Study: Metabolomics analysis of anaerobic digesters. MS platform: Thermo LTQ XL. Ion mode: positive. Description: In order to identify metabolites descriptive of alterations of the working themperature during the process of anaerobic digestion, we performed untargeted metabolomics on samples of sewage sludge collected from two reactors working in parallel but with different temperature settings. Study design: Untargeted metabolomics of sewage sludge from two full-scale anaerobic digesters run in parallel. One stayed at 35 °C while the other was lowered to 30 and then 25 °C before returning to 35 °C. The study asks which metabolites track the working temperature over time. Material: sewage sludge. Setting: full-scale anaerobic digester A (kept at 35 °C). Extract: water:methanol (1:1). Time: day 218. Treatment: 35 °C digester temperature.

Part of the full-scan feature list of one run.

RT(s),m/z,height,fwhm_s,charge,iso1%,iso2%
285,254.096,1.2e4,19,-,-,-
286,64.015,3.3e5,9,-,-,-
286,136.061,1.9e5,16,-,-,-
286,259.107,1.3e4,37,-,-,-
287,179.972,1.5e4,16,-,-,-
289,164.110,1.6e5,25,-,-,-
289,268.097,1.8e4,8,-,-,-
289,286.120,8.4e3,13,-,-,-
290,59.060,1.6e5,3,-,-,-
291,114.091,8.1e3,8,-,-,-
292,424.363,8.3e3,41,-,-,-
293,81.987,2.7e4,39,-,-,-
294,60.044,3.4e5,8,-,-,-
295,137.043,2.0e4,15,-,-,-
295,199.038,1.0e4,29,-,-,-
296,60.044,3.2e5,6,-,-,-
297,101.071,3.1e4,24,-,-,-
297,143.081,1.7e4,86,-,-,-
297,137.064,1.0e4,7,-,-,-
297,105.042,9.5e3,15,-,-,-
297,137.050,9.3e3,26,-,-,-
297,269.107,9.2e3,25,-,-,-
297,113.045,7.8e3,23,-,-,-
297,286.106,7.8e3,27,-,-,-
298,142.016,4.1e4,54,-,-,-
300,59.060,1.9e5,8,-,-,-
300,286.121,1.3e4,18,-,-,-
300,129.065,9.6e3,15,-,-,-
301,225.054,4.9e4,100,-,-,-
303,81.044,1.0e4,10,-,-,-
304,512.414,7.7e3,20,-,-,-
305,118.086,1.3e4,13,-,-,-
306,99.055,1.1e4,23,-,-,-
307,64.015,3.7e5,6,-,-,-
307,242.113,4.0e4,51,-,-,-
308,399.260,2.7e4,21,-,-,-
308,105.042,1.0e4,6,-,-,-
309,60.044,3.5e5,9,-,-,-
309,59.060,2.2e5,7,-,-,-
309,83.060,2.9e4,23,-,-,-
